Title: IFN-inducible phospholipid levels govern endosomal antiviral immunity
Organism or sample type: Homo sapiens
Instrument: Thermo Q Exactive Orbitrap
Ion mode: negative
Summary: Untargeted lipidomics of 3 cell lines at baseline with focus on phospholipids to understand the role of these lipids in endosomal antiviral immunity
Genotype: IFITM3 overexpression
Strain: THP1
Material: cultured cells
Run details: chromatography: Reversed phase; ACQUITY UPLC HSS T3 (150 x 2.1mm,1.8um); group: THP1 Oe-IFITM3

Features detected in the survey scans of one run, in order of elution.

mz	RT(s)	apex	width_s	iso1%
373.0120	511	5.4e3	53	-
695.3154	511	3.1e4	4	43
699.4208	511	1.3e4	4	-
685.4049	511	8.5e3	4	-
361.2377	511	5.1e3	6	-
538.3533	512	7.3e3	8	-
355.1598	512	7.2e3	17	-
397.1505	512	5.3e3	12	-
337.2378	512	5.2e3	9	-
461.1608	512	4.8e3	9	-
462.3012	513	6.5e4	7	28
255.2475	513	7.9e3	17	-
223.0828	513	4.5e3	14	-
1380.9953	513	4.9e3	13	-
403.2659	514	2.9e4	6	34
413.2925	515	1.8e4	4	-
583.3843	515	4.7e3	6	-
399.2768	515	9.2e3	5	-
408.1922	515	5.2e3	50	-
313.2399	515	5.0e3	36	-
270.0888	515	4.8e3	7	-
405.2697	516	8.2e4	3	22
449.3294	516	1.6e4	4	36
504.2774	516	9.7e3	3	-
291.0087	516	9.0e3	95	-
177.8599	516	4.7e3	4	-
582.3806	517	1.3e4	7	-
481.2863	517	5.2e3	2	-
694.4334	517	2.4e4	6	42
568.3645	517	1.7e4	5	-
464.3158	517	6.9e3	5	-
561.3822	518	2.8e4	4	36
708.4491	518	1.8e4	9	62
679.3736	518	7.9e3	20	54
157.8716	518	4.9e3	24	-
160.9789	518	4.6e3	6	-
692.4533	519	6.6e3	7	-
196.0253	519	4.8e3	29	-
255.1361	519	4.9e3	10	-
269.1518	519	4.7e3	5	-
171.9576	519	4.6e3	9	-
305.2500	520	2.8e4	4	29
339.1841	520	9.6e3	27	38
270.9761	520	7.8e3	50	-
361.2377	520	7.4e3	4	-
256.2009	520	5.3e3	18	-
295.1386	520	4.9e3	8	-
375.2768	520	4.8e3	3	-
216.1245	520	4.7e3	6	-
301.2186	521	3.0e4	6	19
150.0668	521	2.0e4	10	-
485.3503	521	1.3e4	4	46
641.4302	521	1.2e4	6	50
367.1599	522	6.6e3	8	-
391.0226	522	5.4e3	89	-
570.3415	522	4.7e3	18	-
341.2711	522	9.4e4	5	24
462.3012	522	8.9e4	5	27
214.1453	522	8.3e3	5	-
180.9234	522	6.0e3	55	-
271.9416	522	5.0e3	7	-
236.0970	522	4.9e3	7	-
209.1186	522	4.7e3	80	-
1380.9963	523	5.1e3	13	-
540.3699	523	4.7e3	5	-
168.1027	524	4.9e3	77	-
339.2343	524	1.0e5	4	29
601.4138	524	1.1e4	5	-
368.2484	524	5.0e3	8	-
311.2243	524	4.7e3	14	-
335.2223	524	4.5e3	4	-
299.1600	525	4.7e3	21	-
403.2659	526	4.9e4	5	36
439.3083	526	1.4e4	4	-
425.2925	526	7.0e3	3	-
344.9806	526	6.8e3	38	-
195.1391	526	5.9e3	17	-
1165.9911	526	5.5e3	58	-
508.3520	527	1.4e4	34	-
421.2466	527	9.3e3	3	-
162.9395	527	4.7e3	25	-
555.2228	527	4.6e3	8	-
472.3662	527	5.8e3	5	-
538.1661	527	5.5e3	33	-
789.5509	527	4.8e3	5	-
450.3012	528	4.0e4	7	22
485.3984	528	1.0e4	5	-
606.3803	528	5.5e3	8	-
243.1973	528	5.4e3	32	-
159.0662	528	5.3e3	33	-
235.9798	528	4.8e3	9	-
455.3551	529	8.0e3	5	-
464.3163	529	5.5e3	5	-
200.1375	529	4.7e3	20	-
489.1924	529	4.6e3	29	-
485.3506	529	4.1e4	5	31
480.3118	529	2.1e4	5	22
155.8737	529	9.4e3	176	-
471.3823	529	8.4e3	4	-
223.1344	529	6.5e3	89	-
198.9418	529	5.4e3	22	-
433.3342	530	1.3e5	5	30
327.2919	530	1.1e4	5	-
155.0822	530	4.9e3	8	-
470.2701	530	4.8e3	22	-
447.2984	531	3.6e4	7	26
464.2884	531	2.2e4	6	-
227.1294	531	8.0e3	113	-
389.2747	531	6.5e3	4	-
325.1690	531	5.3e3	11	-
437.1095	531	5.1e3	42	-
209.1550	531	4.6e3	25	-
461.3143	532	3.7e4	7	30
355.2659	532	1.9e4	3	-
437.2693	532	1.4e4	6	26
461.1602	532	5.0e3	18	-
205.9283	532	4.7e3	6	-
269.1518	532	4.7e3	8	-
508.3447	532	1.6e4	3	-
469.2680	532	1.3e4	142	-
650.3683	532	1.1e4	5	-
636.3529	532	7.9e3	5	-
554.3851	532	7.3e3	5	-
339.3283	532	5.5e3	9	-
585.3542	533	1.7e4	5	30
540.3695	533	7.6e3	5	-
358.9965	533	6.2e3	54	-
220.9554	533	5.2e3	159	-
507.1494	533	6.8e3	42	-
558.3358	533	6.6e3	5	-
311.1516	533	5.6e3	21	-
296.2609	533	4.8e3	16	-
439.3085	534	7.3e3	4	-
481.2860	534	4.8e3	9	-
295.1387	534	4.8e3	11	-
370.2977	534	4.5e3	7	-
596.1353	535	5.8e3	7	-
196.0253	535	5.0e3	10	-
409.2466	536	1.7e4	211	-
504.2777	536	9.7e3	8	-
593.1622	536	5.5e3	4	-
202.9398	536	5.5e3	39	-
511.1490	536	5.2e3	25	-
238.9695	536	4.9e3	15	-
211.0637	536	4.6e3	25	-
157.8714	536	4.6e3	6	-
253.1456	537	4.7e3	4	-
315.1827	537	4.5e3	6	-
450.3010	537	6.7e4	5	22
655.4459	537	1.9e4	5	46
464.3763	537	1.8e4	9	35
435.3497	537	6.5e3	3	-
705.5560	537	4.6e3	4	-
450.3607	538	1.4e4	8	-
353.3076	538	1.1e4	5	-
235.9798	538	5.0e3	6	-
161.8937	538	4.7e3	11	-
431.3184	538	1.1e4	3	-
397.3339	538	7.1e3	5	-
506.1502	538	4.7e3	5	-
478.3924	539	1.2e4	7	44
578.3490	539	9.3e3	8	-
262.9772	539	6.8e3	66	-
923.5092	539	6.7e3	3	-
507.3753	539	6.0e3	15	-
594.3802	540	8.4e3	4	-
401.2923	540	5.1e3	4	-
293.2498	540	2.8e4	13	-
325.3127	540	5.9e3	143	-
608.3960	540	5.5e3	5	-
1380.9963	541	5.5e3	9	-
639.1839	541	4.8e3	6	-
580.2144	542	6.9e3	41	-
557.2049	542	5.2e3	13	-
565.2896	542	3.1e4	5	25
562.3150	542	2.8e4	4	23
550.2846	542	2.7e4	4	-
548.2987	542	2.6e4	4	29
547.3095	542	1.1e4	3	-
538.2705	542	8.6e3	3	-
599.2523	542	7.0e3	25	-
295.2654	542	6.1e3	89	-
206.0073	542	5.6e3	81	-
650.2673	542	5.5e3	4	-
158.8927	542	4.7e3	47	-
389.2925	543	7.7e4	5	21
375.2768	543	5.1e4	5	25
355.3232	543	2.3e4	4	-
365.2479	543	1.1e4	3	-
630.3034	543	9.6e3	3	-
439.3083	543	6.8e3	3	-
223.0828	544	4.9e3	7	-
171.0197	546	1.8e4	228	-
282.2451	546	1.2e4	76	-
506.2933	546	1.1e4	9	-
481.2112	546	7.4e3	9	-
239.1295	546	6.6e3	34	-
210.9317	546	5.8e3	54	-
229.1814	546	5.7e3	68	-
470.2700	546	5.1e3	17	-
